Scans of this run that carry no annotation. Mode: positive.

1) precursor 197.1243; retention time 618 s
100.0732:7 100.9253:6 101.9315:7 108.9458:6 113.0642:8 126.9565:13 133.9494:10 151.9501:6 168.0959:6 169.1309:15 174.9701:6 189.9452:7 192.9758:6 197.1253:100

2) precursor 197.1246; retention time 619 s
84.9493:5 88.9378:5 93.0252:5 98.0529:10 109.0770:5 116.9242:6 131.9573:6 146.9912:6 169.1329:11 172.9735:12 174.9792:6 185.9672:6 190.9780:5 197.1235:100

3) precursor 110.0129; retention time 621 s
77.9890:12 85.9982:9 86.9960:100 88.0001:2 95.0043:3 96.0019:71 96.1144:2 96.9998:2 98.0054:1 99.0056:8 99.9439:2 105.0077:5 106.0085:2 110.0109:2

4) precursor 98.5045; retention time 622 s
86.9950:100 88.0146:6 90.9388:11 95.0053:6 95.0259:6 95.9581:4 96.0014:90 96.1016:5

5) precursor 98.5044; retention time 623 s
84.0071:9 86.9963:100 87.0384:6 90.9364:12 95.0042:7 96.0018:79

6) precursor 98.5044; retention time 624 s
77.9903:9 85.9995:16 86.9957:100 87.9971:8 88.9178:11 90.9394:8 96.0019:61 96.9932:5

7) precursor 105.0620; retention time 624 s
79.0453:20 99.0234:8 103.0445:7 105.0611:100

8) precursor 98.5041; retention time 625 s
76.9914:5 77.9891:4 86.9953:100 96.0022:60

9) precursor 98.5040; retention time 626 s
86.9942:100 87.0600:10 90.9400:4 95.0017:8 96.0015:79

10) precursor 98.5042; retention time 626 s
86.9958:59 93.9951:17 95.9148:10 96.0014:100 96.0725:12 96.9311:8

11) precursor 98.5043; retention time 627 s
77.9917:19 86.0013:12 86.9964:100 89.0097:6 91.0241:10 96.0010:86 97.0041:4

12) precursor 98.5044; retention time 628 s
85.9971:18 86.9962:100 90.9395:12 95.0034:18 96.0006:72 97.0038:17

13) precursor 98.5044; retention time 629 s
77.9926:15 86.9957:100 96.0017:42

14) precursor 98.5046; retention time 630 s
86.9949:100 95.9998:61 97.0022:11

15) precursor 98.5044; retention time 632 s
85.9982:21 86.0459:9 86.9966:34 96.0004:100

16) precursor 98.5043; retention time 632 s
85.9973:10 86.9963:77 88.0175:11 96.0024:100

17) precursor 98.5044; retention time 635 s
76.9919:6 85.9987:10 86.9965:100 88.0167:10 95.0012:7 96.0004:99

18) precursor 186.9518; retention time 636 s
105.9283:45 118.9372:20 118.9592:19 123.9383:41 128.9417:55 135.9406:37 136.9481:34 138.9435:15 141.9557:22 145.1069:15 145.9192:29 146.9555:20 163.9369:100 181.9449:96

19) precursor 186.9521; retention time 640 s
105.9282:34 116.9377:9 118.9360:12 128.9446:41 135.9382:13 140.9482:10 145.9210:13 146.9238:9 146.9556:15 148.9686:10 153.9503:13 162.9387:11 163.9365:78 181.9466:100

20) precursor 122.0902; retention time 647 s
79.0454:12 95.0538:5 97.9267:2 104.0501:3 105.0625:100 108.9501:2 122.0893:29

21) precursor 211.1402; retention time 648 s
83.0569:3 84.9486:5 86.0882:12 138.1266:4 141.1423:3 162.0035:3 169.0264:3 181.9453:3 183.1530:5 187.0237:7 187.9789:3 188.9045:3 194.9619:3 211.1402:100

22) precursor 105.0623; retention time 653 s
79.0458:12 80.0414:5 105.0626:100

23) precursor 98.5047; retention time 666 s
86.9948:29 88.0138:17 95.0042:24 96.0018:100

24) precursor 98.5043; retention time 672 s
77.9906:15 86.9957:100 87.9527:12 96.0009:69

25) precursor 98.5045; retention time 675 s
77.9857:11 86.9959:100 87.1021:9 88.0141:10 96.0016:62

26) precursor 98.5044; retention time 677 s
85.9971:9 86.9945:100 87.9932:9 90.9387:14 94.9984:9 96.0021:72

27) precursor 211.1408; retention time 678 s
84.0789:5 85.0211:4 86.0876:12 134.1658:4 137.0632:3 149.0548:3 151.0351:3 154.0677:3 166.1123:4 168.9610:5 183.1478:15 192.0369:3 196.9748:5 211.1405:100

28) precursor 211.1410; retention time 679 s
84.9561:2 86.0881:16 98.0511:3 114.0444:4 114.0859:3 125.0989:2 137.0622:4 146.9828:4 154.0662:3 166.1223:4 180.0393:3 183.1422:11 192.0673:2 211.1403:100

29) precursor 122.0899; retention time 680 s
79.0461:7 103.0446:5 104.0026:3 105.0622:100 106.0655:2 110.0050:2 113.9558:4 122.0904:39

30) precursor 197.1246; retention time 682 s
98.0511:4 124.1030:4 140.9250:4 154.0654:12 167.1140:5 169.1299:7 174.0388:6 192.9783:4 197.1247:100

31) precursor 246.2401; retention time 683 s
85.0927:5 88.0664:6 98.0539:4 104.0443:6 104.0602:9 105.0268:5 106.0802:13 120.0714:5 149.0069:4 189.0303:5 200.9165:5 213.0268:5 223.0139:5 246.2404:100

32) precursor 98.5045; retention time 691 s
86.9969:100 90.9466:14 95.0031:28 96.0029:64 96.0605:5 97.0013:15

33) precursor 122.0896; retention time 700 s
103.0465:4 105.0626:100 106.0645:11 122.0902:26

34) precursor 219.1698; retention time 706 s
80.9389:8 103.0461:11 135.9173:10 203.1397:7 219.1711:100

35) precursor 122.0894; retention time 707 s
77.0239:4 79.0448:17 103.0468:7 105.0088:2 105.0631:100 106.0653:15 107.0693:3 122.0909:19

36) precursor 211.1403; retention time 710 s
86.0872:10 98.0487:3 111.0393:4 151.1447:2 154.0682:3 166.1124:5 168.0742:3 183.1432:4 195.0897:6 211.1412:100

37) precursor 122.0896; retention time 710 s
79.0464:6 103.0469:13 105.0633:100 106.0645:14 122.0908:18

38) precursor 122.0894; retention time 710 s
103.0457:14 105.0622:100 106.0640:11 110.0075:6 122.0897:6

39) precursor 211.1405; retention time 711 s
98.0560:4 143.0765:5 155.1511:12 159.1670:6 168.0718:4 183.1427:8 194.1109:6 211.1413:100

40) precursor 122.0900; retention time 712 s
79.0427:13 81.0263:5 105.0634:100 106.0671:9 122.0892:36

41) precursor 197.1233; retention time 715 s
112.1042:8 124.1080:7 125.9567:5 131.9438:13 137.0624:6 143.9651:7 154.0688:5 169.1309:6 197.1230:100

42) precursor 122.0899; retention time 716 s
97.9973:7 103.0467:4 105.0621:100 106.0456:6 106.0676:5 122.0887:27

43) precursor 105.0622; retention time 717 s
79.0458:7 103.0441:12 105.0628:100

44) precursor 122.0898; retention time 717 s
79.0427:8 103.0537:3 105.0622:100 106.0656:16 107.0543:4 122.0900:33

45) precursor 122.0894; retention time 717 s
79.0459:4 105.0625:100 106.0630:16 107.0031:3 122.0896:11

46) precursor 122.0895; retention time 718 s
79.0485:5 105.0615:100 106.0630:7 122.0911:35

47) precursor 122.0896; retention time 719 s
105.0622:100 106.0635:6 106.2066:2 106.7136:3 122.0890:37

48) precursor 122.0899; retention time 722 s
103.0442:8 105.0625:100 122.0879:62

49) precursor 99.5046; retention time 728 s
74.9279:5 77.9888:12 78.9919:6 86.9964:6 87.9954:33 88.9937:5 92.9381:5 96.0030:5 97.0020:100 98.0020:6

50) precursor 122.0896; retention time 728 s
80.9194:6 98.9336:10 105.0623:100 106.0705:10 113.9522:5 122.0896:47

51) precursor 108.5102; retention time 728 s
85.9973:17 86.9962:100 87.0616:16 87.9967:12 90.8946:15 95.0055:25 96.0008:78 96.1153:8 97.0025:30

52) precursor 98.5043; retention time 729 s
77.9908:6 86.9957:100 87.9891:7 87.9995:12 90.9442:10 92.9366:8 96.0017:51 97.0021:74

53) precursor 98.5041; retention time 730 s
77.9914:14 85.9969:11 86.9962:88 87.9942:26 88.9906:6 92.9407:5 96.0009:100 97.0017:79

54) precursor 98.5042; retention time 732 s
77.9907:5 82.9910:5 85.9978:4 86.9960:100 87.1116:4 87.9977:9 90.9375:3 96.0020:98 97.0018:19

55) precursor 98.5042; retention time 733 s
74.9220:6 77.9887:29 78.9880:7 82.9895:5 85.9984:20 86.9957:100 87.9964:17 88.0130:4 88.9927:11 90.9426:11 95.0028:14 96.0013:77 96.1170:5 97.0034:27

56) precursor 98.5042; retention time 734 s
77.9856:5 85.9988:14 86.9950:100 87.9943:11 90.0003:3 92.0667:3 95.0027:2 96.0013:88 96.1308:3 97.0013:28

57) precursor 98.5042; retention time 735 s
77.9877:4 85.9980:14 86.9954:100 87.0743:4 87.1182:4 87.9957:4 90.9399:11 95.0030:3 96.0021:51 96.1137:3 97.0014:9

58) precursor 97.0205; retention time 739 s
77.9892:31 78.9902:12 86.9968:100 87.0944:14 95.0037:31 97.0189:8

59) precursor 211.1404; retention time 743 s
84.9507:6 86.0858:10 127.9846:9 130.9969:6 132.9192:6 146.9869:6 149.0048:6 155.1421:8 175.9520:7 180.0762:8 183.1436:12 194.9839:5 195.0867:7 211.1406:100

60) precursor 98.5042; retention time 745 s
86.9742:8 86.9958:96 87.0226:8 90.9401:6 95.0030:7 96.0017:100 97.0010:10

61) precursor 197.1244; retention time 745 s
98.0501:18 118.9185:10 125.9520:8 151.9712:12 152.0161:8 152.1009:9 154.0694:11 169.0962:8 169.1291:9 171.1081:10 174.0752:8 180.9672:11 182.9314:10 197.1253:100

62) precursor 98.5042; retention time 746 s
74.9266:9 77.9888:11 82.0142:11 86.9979:46 95.0055:5 96.0010:100

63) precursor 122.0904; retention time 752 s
78.0250:3 79.0475:5 99.9359:3 103.0465:3 105.0623:100 106.0654:12 107.9362:2 113.9593:7 115.9373:3 116.9790:3 122.0909:29

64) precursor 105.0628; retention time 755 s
79.0434:12 93.0121:5 95.0443:5 103.0463:13 105.0624:100

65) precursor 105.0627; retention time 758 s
77.0298:5 79.0449:7 103.0475:13 105.0632:100

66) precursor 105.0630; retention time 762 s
79.0037:6 79.0467:14 103.0471:31 105.0628:100

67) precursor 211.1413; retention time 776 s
84.9489:6 86.0890:23 109.0216:4 112.0192:5 125.9806:4 127.0811:5 138.1237:10 154.0691:15 161.0065:4 182.0342:5 183.1314:4 183.9095:4 194.0502:7 211.1395:100

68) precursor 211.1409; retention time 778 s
82.0157:5 86.0904:9 100.9851:6 101.9315:5 114.0839:11 128.9389:6 138.1243:15 154.0669:10 154.1130:6 167.1160:10 169.0007:5 172.9389:6 178.9154:6 211.1406:100

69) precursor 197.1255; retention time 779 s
74.9185:3 86.0864:3 98.0563:10 113.0574:3 124.1058:6 126.9473:4 127.0332:3 137.1010:3 140.0246:4 154.0666:4 155.0713:8 169.1296:15 195.0888:4 197.1245:100

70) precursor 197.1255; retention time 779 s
79.0129:4 93.0130:5 98.0541:13 113.0555:5 116.9251:4 120.9436:4 141.1313:8 152.9403:4 154.9650:4 169.1304:12 172.0373:5 174.9610:8 175.9783:5 197.1246:100

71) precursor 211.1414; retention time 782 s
74.9386:3 86.0872:24 98.0556:4 124.0713:2 127.0817:7 138.1189:9 146.9914:5 148.0827:3 154.0688:13 167.0102:4 167.1468:4 188.9884:5 211.1423:100

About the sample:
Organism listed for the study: Homo sapiens
MS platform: maXis
Preparation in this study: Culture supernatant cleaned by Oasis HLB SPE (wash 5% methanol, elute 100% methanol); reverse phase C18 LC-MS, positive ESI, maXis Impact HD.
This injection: setting: aerobic; material: culture supernatant; strain: Enterococcus faecalis TUSoD Ef11; method: C18 reverse phase, positive ESI, maXis Impact HD; extract: SPE, 100% methanol elution; medium: tryptic soy broth
Dataset: HMP cultures full set
Tags: bacteria, cultures, gut
Repository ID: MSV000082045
